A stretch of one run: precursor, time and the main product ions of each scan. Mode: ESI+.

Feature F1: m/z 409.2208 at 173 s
- dominant, >50%: 247.084
- intermediate, 15-50%: 131.035, 219.089, 248.090, 265.095
- minor, <15%: 113.025, 129.023, 157.051, 185.116, 193.073, 201.075, 250.061, 266.096, 363.207

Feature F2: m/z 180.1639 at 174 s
- dominant, >50%: 107.070, 154.074, 163.133
- intermediate, 15-50%: 101.095, 126.042, 163.026, 175.062
- minor, <15%: 108.074, 119.054, 128.060, 145.016, 153.068, 157.052, 164.134

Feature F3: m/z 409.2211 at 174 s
- dominant, >50%: 247.083
- intermediate, 15-50%: 131.035, 265.095
- minor, <15%: 113.025, 149.047, 175.062, 185.069, 185.113, 193.075, 201.076, 219.087, 249.089, 363.202, 364.196

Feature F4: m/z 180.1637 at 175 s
- dominant, >50%: 107.071, 163.132
- intermediate, 15-50%: 119.053, 154.073, 164.133
- minor, <15%: 101.094, 108.072, 110.050, 126.043, 128.060, 129.021, 153.064, 157.052, 163.026

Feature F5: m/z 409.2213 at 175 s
- dominant, >50%: 247.086, 265.094
- intermediate, 15-50%: 113.026, 129.019, 131.037, 149.048, 363.209, 364.215
- minor, <15%: 111.010, 147.031, 147.110, 193.071, 248.085, 259.069

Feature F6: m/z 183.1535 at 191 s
- dominant, >50%: 156.138
- intermediate, 15-50%: 131.087, 141.957, 157.142
- minor, <15%: 96.973, 97.968, 98.973, 128.990, 143.993, 154.073, 157.053, 159.968, 160.964, 162.005

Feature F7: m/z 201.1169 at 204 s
- dominant, >50%: 111.043, 129.054
- intermediate, 15-50%: 101.060, 183.100
- minor, <15%: 102.063, 109.104, 112.048, 128.063, 133.048, 141.936, 158.966, 159.962, 165.089, 171.063

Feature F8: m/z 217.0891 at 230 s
- dominant, >50%: 135.115, 201.114, 207.092
- intermediate, 15-50%: 101.062, 150.974, 174.093, 179.004, 197.011

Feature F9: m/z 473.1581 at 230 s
- dominant, >50%: 297.063
- intermediate, 15-50%: 179.001, 197.009, 279.053, 298.067
- minor, <15%: 117.002, 160.991, 198.018, 215.023, 233.035, 275.043, 279.220, 281.050, 348.108

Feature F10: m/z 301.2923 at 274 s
- dominant, >50%: 240.231
- intermediate, 15-50%: 241.235
- minor, <15%: 97.966, 103.071, 149.096, 232.938, 242.239, 245.158, 250.303, 263.073, 266.069, 274.100, 284.178, 285.275

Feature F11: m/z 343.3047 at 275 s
- dominant, >50%: 240.231
- intermediate, 15-50%: 241.234
- minor, <15%: 163.075

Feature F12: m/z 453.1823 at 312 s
- dominant, >50%: 175.012, 247.061, 282.137, 286.845, 287.286, 441.203

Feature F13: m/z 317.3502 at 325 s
- dominant, >50%: 149.058, 214.176
- intermediate, 15-50%: 105.036, 106.082, 134.080, 143.037, 171.970, 222.922, 300.207, 304.907

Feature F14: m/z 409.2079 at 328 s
- dominant, >50%: 130.969, 194.928, 213.080, 243.828, 303.087, 323.162, 333.279, 359.001, 367.809, 385.077, 393.215, 407.142
- intermediate, 15-50%: 388.272

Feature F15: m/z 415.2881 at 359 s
- dominant, >50%: 196.091
- intermediate, 15-50%: 168.099, 194.872, 226.101, 231.835, 256.067, 272.953, 355.143, 375.833, 385.183, 392.227, 413.394

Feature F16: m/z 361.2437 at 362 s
- dominant, >50%: 163.073, 300.155
- intermediate, 15-50%: 105.033, 138.983, 169.100, 265.136, 280.866, 321.119, 341.250

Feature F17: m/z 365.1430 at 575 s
- dominant, >50%: 111.116, 123.941, 141.110, 158.961, 209.040, 226.954, 228.950, 243.094, 243.853, 254.958, 317.133

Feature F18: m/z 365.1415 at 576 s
- dominant, >50%: 365.136
- minor, <15%: 111.118, 128.957, 129.991, 163.071, 230.943, 251.198, 295.094

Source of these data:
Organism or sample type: Homo sapiens
MS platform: maXis
Study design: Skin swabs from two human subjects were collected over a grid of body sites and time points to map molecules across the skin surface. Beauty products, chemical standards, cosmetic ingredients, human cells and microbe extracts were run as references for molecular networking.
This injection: material: skin swab
Data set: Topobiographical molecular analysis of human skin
